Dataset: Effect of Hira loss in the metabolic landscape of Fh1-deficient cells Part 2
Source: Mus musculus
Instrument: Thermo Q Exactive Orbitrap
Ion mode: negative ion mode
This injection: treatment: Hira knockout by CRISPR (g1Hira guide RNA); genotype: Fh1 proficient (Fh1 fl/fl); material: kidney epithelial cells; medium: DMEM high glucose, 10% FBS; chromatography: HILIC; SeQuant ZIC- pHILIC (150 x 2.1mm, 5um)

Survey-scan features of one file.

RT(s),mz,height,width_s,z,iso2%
598,154.073,6.9e4,19,-,-
599,365.115,2.2e5,11,-,-
599,392.195,1.4e5,20,-,-
599,435.118,8.5e4,13,-,-
599,261.064,7.8e4,10,-,-
599,576.204,7.5e4,11,-,-
600,231.099,8.5e5,14,1,-
600,117.019,7.6e5,45,1,-
600,310.102,2.9e5,11,-,-
600,499.208,1.4e5,10,-,-
600,521.190,1.1e5,10,-,-
602,288.076,9.4e5,14,1,6
602,229.083,1.8e5,33,-,-
602,154.057,1.3e5,14,-,-
602,255.009,1.2e5,13,-,-
602,466.168,8.7e4,18,-,-
603,285.064,4.5e5,11,-,-
603,450.103,1.9e5,9,-,-
603,420.119,1.6e5,11,-,-
603,227.972,1.5e5,11,-,-
604,239.014,4.9e5,9,-,-
604,365.150,3.4e5,20,1,-
604,281.978,2.8e5,9,-,-
604,290.092,2.3e5,11,-,-
604,263.082,1.4e5,10,-,-
604,439.060,1.3e5,9,-,-
604,148.005,1.1e5,11,-,-
604,496.152,1.1e5,10,-,-
604,530.189,9.8e4,13,-,-
604,110.008,9.4e4,10,-,-
604,170.102,8.6e4,30,-,-
604,134.895,7.6e4,14,-,-
604,416.066,7.3e4,8,-,-
604,105.056,7.1e4,41,-,-
605,175.061,7.7e4,30,-,-
605,377.143,7.3e4,16,-,-
605,189.041,6.9e4,34,-,-
607,176.044,1.8e5,20,-,-
607,297.056,1.7e5,11,-,-
607,328.028,1.6e5,10,-,-
